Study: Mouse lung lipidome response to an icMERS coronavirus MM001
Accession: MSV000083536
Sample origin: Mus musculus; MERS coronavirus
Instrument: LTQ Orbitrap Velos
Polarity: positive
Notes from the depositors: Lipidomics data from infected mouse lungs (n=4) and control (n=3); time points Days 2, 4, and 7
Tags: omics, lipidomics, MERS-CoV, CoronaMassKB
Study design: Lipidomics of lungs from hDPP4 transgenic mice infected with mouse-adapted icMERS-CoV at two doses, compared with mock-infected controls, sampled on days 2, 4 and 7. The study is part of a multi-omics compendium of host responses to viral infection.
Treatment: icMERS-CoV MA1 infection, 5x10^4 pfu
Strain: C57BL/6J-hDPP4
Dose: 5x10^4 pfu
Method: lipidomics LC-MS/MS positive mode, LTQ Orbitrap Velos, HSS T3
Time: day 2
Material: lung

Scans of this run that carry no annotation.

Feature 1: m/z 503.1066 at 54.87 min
S (> 30 %)	149.045 / 299.062 / 281.051 / 344.976
M (5–30 %)	167.056 / 221.084 / 326.966 / 359.028 / 239.095 / 341.018 / 147.065
W (≤ 5 %)	283.029 / 415.036 / 324.983 / 264.269

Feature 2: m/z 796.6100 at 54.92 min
S (> 30 %)	184.071
M (5–30 %)	185.093 / 753.605 / 186.065 / 796.608 / 655.652
W (≤ 5 %)	673.686

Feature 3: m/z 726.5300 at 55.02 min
S (> 30 %)	365.344 / 364.349 / 366.346 / 708.664
M (5–30 %)	362.378 / 363.358 / 361.365
W (≤ 5 %)	707.725

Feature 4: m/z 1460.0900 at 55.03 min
S (> 30 %)	735.737 / 734.689 / 736.730
M (5–30 %)	910.114 / 1173.567 / 700.597
W (≤ 5 %)	1401.166 / 761.800 / 760.910 / 1400.032

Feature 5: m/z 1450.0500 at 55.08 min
S (> 30 %)	725.686 / 726.699 / 724.686
M (5–30 %)	949.047 / 947.946 / 365.443 / 583.689 / 744.714 / 584.693
W (≤ 5 %)	708.744 / 947.099 / 585.653 / 706.675 / 716.843 / 734.919 / 362.429 / 689.556 / 760.755

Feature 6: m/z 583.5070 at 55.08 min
S (> 30 %)	279.319
M (5–30 %)	565.689 / 269.278 / 285.286 / 203.253 / 267.255 / 277.302 / 287.341 / 509.687 / 201.173
W (≤ 5 %)	187.196 / 547.680 / 281.233 / 243.251 / 271.328 / 527.693 / 171.164 / 305.177 / 173.217 / 493.698 / 131.078 / 189.237

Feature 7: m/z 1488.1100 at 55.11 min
S (> 30 %)	744.637 / 758.730
M (5–30 %)	760.733 / 1426.022 / 927.981 / 764.783 / 1365.507 / 727.726 / 1205.049 / 980.864 / 745.286 / 724.767 / 761.726 / 859.709 / 728.665 / 886.772 / 763.894 / 771.182 / 912.328 / 763.011 / 986.772 / 793.617

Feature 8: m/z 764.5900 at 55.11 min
S (> 30 %)	184.073 / 186.078 / 185.077
M (5–30 %)	187.081
W (≤ 5 %)	125.000

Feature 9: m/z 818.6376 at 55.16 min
S (> 30 %)	677.723 / 184.188 / 760.820
M (5–30 %)	633.914 / 759.839
W (≤ 5 %)	632.695 / 506.691

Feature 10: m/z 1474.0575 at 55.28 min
S (> 30 %)	750.745 / 724.661
M (5–30 %)	364.361 / 972.903 / 946.927 / 750.114 / 609.575 / 387.398 / 361.353 / 583.625 / 390.432
W (≤ 5 %)	706.773 / 748.713 / 732.706 / 725.608

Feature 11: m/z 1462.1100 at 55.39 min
S (> 30 %)	884.776 / 885.775 / 761.823
M (5–30 %)	760.900 / 762.807 / 748.712 / 702.823
W (≤ 5 %)	309.206 / 805.854 / 770.772 / 756.796 / 629.836 / 817.852 / 769.882 / 692.391 / 729.140 / 1403.309 / 747.216 / 1176.134 / 738.859 / 700.689 / 750.930

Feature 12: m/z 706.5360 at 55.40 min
S (> 30 %)	184.095
M (5–30 %)	266.333
W (≤ 5 %)	185.048

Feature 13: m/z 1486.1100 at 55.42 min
S (> 30 %)	735.710 / 761.855 / 762.706 / 760.778 / 736.779
M (5–30 %)	734.626 / 1133.530 / 793.787 / 783.087 / 794.839 / 1443.096 / 792.728 / 835.886 / 692.887 / 652.885
W (≤ 5 %)	911.827 / 361.366

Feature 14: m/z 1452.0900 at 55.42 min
S (> 30 %)	184.073
M (5–30 %)	1287.081 / 1298.775 / 1297.052 / 1257.307
W (≤ 5 %)	1286.190 / 1035.970 / 1210.799 / 463.294 / 1296.544 / 241.250 / 369.294 / 1275.970 / 788.831 / 1034.110 / 491.957 / 118.127 / 638.652 / 643.631 / 664.604

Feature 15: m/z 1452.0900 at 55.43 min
S (> 30 %)	751.644 / 752.680 / 750.640 / 700.624 / 701.609 / 760.726
M (5–30 %)	974.902 / 390.337 / 702.680 / 734.788 / 387.337 / 364.320 / 391.389 / 365.377 / 950.975 / 718.755 / 692.724 / 974.012 / 361.361 / 610.711 / 973.027 / 950.013

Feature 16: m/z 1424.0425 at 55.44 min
S (> 30 %)	724.713 / 700.641 / 364.352
M (5–30 %)	922.945 / 947.057 / 361.345 / 559.712 / 583.754 / 723.813 / 337.277
W (≤ 5 %)	701.260 / 971.000 / 750.640 / 706.749

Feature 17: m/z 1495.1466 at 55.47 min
S (> 30 %)	761.717 / 735.703 / 734.732 / 760.720
M (5–30 %)	736.655 / 762.673 / 749.716 / 775.744 / 774.732 / 748.691 / 1436.274 / 944.808 / 918.815
W (≤ 5 %)	917.848 / 1437.303 / 776.799 / 943.764 / 750.828 / 846.781

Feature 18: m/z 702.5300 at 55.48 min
S (> 30 %)	365.315 / 364.333 / 366.297 / 684.648
M (5–30 %)	338.323 / 339.331 / 337.323 / 389.343 / 561.612 / 390.330 / 388.349
W (≤ 5 %)	683.846

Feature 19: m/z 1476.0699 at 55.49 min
S (> 30 %)	726.678 / 750.640 / 585.622 / 751.680 / 725.731 / 776.609
M (5–30 %)	724.633 / 364.372 / 390.403 / 752.744 / 974.921 / 973.973 / 760.747 / 716.715 / 361.411 / 365.384 / 609.558 / 610.783 / 949.034 / 734.709 / 388.383 / 583.668

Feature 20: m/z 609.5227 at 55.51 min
S (> 30 %)	305.300 / 279.270 / 355.124 / 591.617
M (5–30 %)	269.302 / 287.321 / 285.228 / 517.631 / 535.627 / 203.192 / 267.238 / 185.166 / 201.104 / 175.133 / 161.143 / 331.413 / 371.166 / 187.197 / 213.259 / 131.072 / 573.663 / 261.311

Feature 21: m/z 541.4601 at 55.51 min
S (> 30 %)	523.479 / 285.259 / 267.209 / 524.305 / 215.180
M (5–30 %)	211.182 / 303.290 / 521.611 / 191.134
W (≤ 5 %)	145.119 / 525.344 / 197.220 / 201.155 / 508.351 / 189.189 / 175.169 / 257.270 / 485.344 / 128.081 / 229.208 / 123.094 / 514.041

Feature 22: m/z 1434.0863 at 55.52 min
S (> 30 %)	734.774 / 858.734 / 735.668 / 884.925
M (5–30 %)	883.139 / 742.576 / 602.766 / 743.757
W (≤ 5 %)	1003.139 / 975.163 / 340.326 / 860.431

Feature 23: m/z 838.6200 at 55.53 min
S (> 30 %)	184.126
M (5–30 %)	185.123 / 186.110
W (≤ 5 %)	653.814 / 262.098

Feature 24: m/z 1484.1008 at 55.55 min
S (> 30 %)	734.683 / 760.759
M (5–30 %)	749.777 / 735.853 / 748.673
W (≤ 5 %)	768.660 / 766.578 / 784.712

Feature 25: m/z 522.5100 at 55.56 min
S (> 30 %)	265.272 / 264.269 / 266.276
M (5–30 %)	283.283 / 253.272 / 284.286 / 282.279 / 252.269 / 504.505
W (≤ 5 %)	254.275 / 492.505

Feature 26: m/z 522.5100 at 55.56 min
S (> 30 %)	504.584 / 265.290
M (5–30 %)	266.292 / 264.324
W (≤ 5 %)	283.315 / 502.581 / 257.309 / 284.344

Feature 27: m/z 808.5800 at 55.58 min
S (> 30 %)	184.105 / 749.649
M (5–30 %)	750.691 / 625.760
W (≤ 5 %)	185.194 / 420.410 / 790.797

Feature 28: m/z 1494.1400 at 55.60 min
S (> 30 %)	760.753 / 734.753
M (5–30 %)	774.753 / 748.782 / 943.846 / 761.714 / 917.818
W (≤ 5 %)	733.816 / 1435.336 / 735.790 / 732.793 / 759.865

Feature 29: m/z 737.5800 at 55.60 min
S (> 30 %)	184.073 / 185.077
M (5–30 %)	186.078
W (≤ 5 %)	187.081 / 125.000

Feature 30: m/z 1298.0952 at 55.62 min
S (> 30 %)	761.830 / 760.818
M (5–30 %)	735.782 / 1281.111 / 1097.112 / 625.747 / 520.527 / 1197.656 / 770.132 / 788.147
W (≤ 5 %)	904.658 / 539.852 / 958.059 / 560.698 / 542.188 / 538.542 / 1057.812 / 449.520 / 688.531 / 820.698

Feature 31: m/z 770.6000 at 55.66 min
S (> 30 %)	629.647 / 184.083
M (5–30 %)	628.745 / 627.650
W (≤ 5 %)	185.085

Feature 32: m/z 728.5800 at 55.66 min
S (> 30 %)	184.073 / 338.278
M (5–30 %)	587.534 / 146.981 / 337.275 / 339.284 / 119.085 / 523.469 / 719.623 / 288.240 / 133.101 / 694.879 / 461.508 / 221.127 / 296.332 / 131.124

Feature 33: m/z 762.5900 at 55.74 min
S (> 30 %)	184.126
M (5–30 %)	185.100 / 186.114
W (≤ 5 %)	378.392

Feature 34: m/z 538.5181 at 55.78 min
S (> 30 %)	520.633 / 521.311
M (5–30 %)	505.190 / 522.192
W (≤ 5 %)	283.167 / 282.211 / 281.122

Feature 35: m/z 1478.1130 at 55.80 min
S (> 30 %)	760.707 / 744.711
M (5–30 %)	718.680 / 734.800 / 611.674 / 752.800 / 726.754 / 758.862
W (≤ 5 %)	786.880 / 752.065 / 733.987 / 728.789 / 706.681 / 771.785 / 1419.277 / 612.711 / 748.798 / 761.826 / 743.713 / 742.753 / 727.819 / 900.630

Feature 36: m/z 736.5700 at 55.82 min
S (> 30 %)	184.073
M (5–30 %)	185.077 / 186.078
W (≤ 5 %)	125.000

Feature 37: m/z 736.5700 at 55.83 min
S (> 30 %)	184.040 / 185.040
M (5–30 %)	186.045

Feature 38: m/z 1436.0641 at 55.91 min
S (> 30 %)	577.648 / 578.650 / 718.626 / 719.686

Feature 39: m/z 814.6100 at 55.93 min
S (> 30 %)	771.664 / 673.659 / 184.114
M (5–30 %)	186.078 / 185.099 / 691.745 / 187.049

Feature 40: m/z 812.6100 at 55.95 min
S (> 30 %)	184.114
M (5–30 %)	185.111 / 186.091

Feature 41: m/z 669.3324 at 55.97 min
S (> 30 %)	652.321 / 295.357
M (5–30 %)	340.099
W (≤ 5 %)	650.807 / 653.036

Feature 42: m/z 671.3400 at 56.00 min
S (> 30 %)	654.485
M (5–30 %)	297.361 / 653.545 / 342.211
W (≤ 5 %)	341.150 / 340.128 / 279.348 / 278.236 / 540.667

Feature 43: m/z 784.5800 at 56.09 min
S (> 30 %)	184.058
M (5–30 %)	725.658 / 741.628 / 185.110
W (≤ 5 %)	766.851 / 724.648 / 762.773 / 601.619 / 643.779

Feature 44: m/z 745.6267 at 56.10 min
S (> 30 %)	184.088 / 604.689
M (5–30 %)	727.731 / 184.793 / 603.674
W (≤ 5 %)	605.395

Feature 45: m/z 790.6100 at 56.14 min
S (> 30 %)	184.073 / 186.078 / 185.077
M (5–30 %)	187.081 / 125.000
W (≤ 5 %)	127.004

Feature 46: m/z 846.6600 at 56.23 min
S (> 30 %)	661.710 / 705.674 / 184.067
M (5–30 %)	788.742 / 828.939 / 704.648 / 660.789 / 787.677 / 659.727 / 237.230 / 761.686 / 235.120 / 786.896 / 829.808 / 748.675 / 811.896
W (≤ 5 %)	814.871 / 236.119 / 797.710 / 808.875 / 262.193 / 263.200

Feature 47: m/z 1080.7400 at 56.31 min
S (> 30 %)	1062.942 / 576.609
M (5–30 %)	900.786 / 918.970 / 594.704 / 738.701
W (≤ 5 %)	577.668 / 756.865 / 558.806 / 1063.890 / 264.278

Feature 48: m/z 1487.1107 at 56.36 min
S (> 30 %)	603.632 / 744.642
M (5–30 %)	769.690 / 768.676 / 628.679 / 770.718 / 629.624 / 718.752 / 578.758 / 627.716
W (≤ 5 %)	719.686 / 579.708 / 577.568 / 720.730 / 786.843 / 745.488 / 604.616

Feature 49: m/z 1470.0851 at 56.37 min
S (> 30 %)	735.691 / 734.695 / 603.693
M (5–30 %)	744.682 / 736.784 / 726.630 / 749.803 / 748.690 / 918.810 / 917.849 / 966.881
W (≤ 5 %)	364.413 / 1410.353 / 734.020 / 752.664 / 585.716 / 750.786 / 1162.970 / 1411.261

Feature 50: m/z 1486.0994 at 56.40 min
S (> 30 %)	184.073
M (5–30 %)	577.516 / 627.531 / 185.077 / 1287.085 / 1298.769 / 1297.737 / 1257.933 / 341.305
W (≤ 5 %)	1304.221 / 1247.013 / 116.927 / 91.053 / 781.069 / 743.467 / 668.670 / 257.912 / 1296.995 / 399.977 / 224.930 / 90.963 / 164.811

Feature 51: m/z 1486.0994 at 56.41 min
S (> 30 %)	768.599 / 627.645 / 577.628 / 718.626
M (5–30 %)	341.354
W (≤ 5 %)	750.803 / 736.673 / 735.715 / 628.563 / 769.331 / 749.787 / 734.747 / 751.734

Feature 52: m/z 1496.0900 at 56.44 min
S (> 30 %)	761.747 / 735.737 / 734.771 / 760.754 / 748.743 / 762.795
M (5–30 %)	628.685 / 769.712 / 749.809 / 768.752 / 736.733 / 775.775 / 727.701 / 770.742 / 629.694 / 774.727 / 627.728 / 1437.429 / 918.903 / 944.916 / 1436.300 / 726.658

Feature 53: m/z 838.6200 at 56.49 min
S (> 30 %)	184.066
M (5–30 %)	185.037 / 653.688 / 186.053
W (≤ 5 %)	820.752 / 707.463

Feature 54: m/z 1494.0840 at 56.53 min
S (> 30 %)	768.652 / 627.675 / 734.733 / 760.771 / 726.708
M (5–30 %)	748.776 / 990.994 / 787.829 / 774.713 / 706.685 / 759.837 / 761.716 / 341.359 / 735.826 / 707.672 / 786.767 / 364.325 / 769.588 / 725.862 / 733.846 / 917.878 / 628.731

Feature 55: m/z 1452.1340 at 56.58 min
S (> 30 %)	734.705 / 718.696 / 719.692 / 735.702
M (5–30 %)	732.747 / 748.735 / 917.740 / 733.786 / 749.732
W (≤ 5 %)	1394.322 / 1393.285 / 918.775 / 901.798 / 902.762

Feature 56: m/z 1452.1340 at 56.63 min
S (> 30 %)	734.728 / 718.722
M (5–30 %)	732.748 / 748.739 / 917.711 / 733.785 / 719.710 / 1393.301 / 901.818

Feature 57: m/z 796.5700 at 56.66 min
S (> 30 %)	655.730
M (5–30 %)	184.110 / 654.779 / 627.683 / 653.742
W (≤ 5 %)	185.044

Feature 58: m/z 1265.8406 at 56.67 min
S (> 30 %)	958.917 / 957.963
M (5–30 %)	633.943 / 796.883 / 616.857 / 634.760 / 956.953 / 615.805 / 632.858
W (≤ 5 %)	614.857 / 1248.370 / 786.605 / 795.931 / 668.482 / 1009.522 / 341.654 / 759.776 / 828.998 / 617.846 / 825.855 / 823.771

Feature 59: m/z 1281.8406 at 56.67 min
S (> 30 %)	1078.920 / 591.778 / 786.933 / 1224.283 / 1249.952 / 1246.299 / 686.776 / 845.645 / 1264.053 / 915.811 / 658.726 / 889.094 / 701.034
M (5–30 %)	1222.959 / 718.813 / 631.379 / 1077.927 / 369.411 / 898.869 / 1120.080 / 264.305 / 578.667

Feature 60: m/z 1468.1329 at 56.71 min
S (> 30 %)	734.738 / 748.726 / 749.759 / 719.726 / 718.747
M (5–30 %)	733.749 / 720.732 / 750.799 / 732.754 / 762.792 / 735.747 / 763.722 / 603.677 / 1409.443 / 932.951
W (≤ 5 %)	764.808 / 917.852 / 744.770 / 724.736 / 931.890 / 1408.373 / 901.864
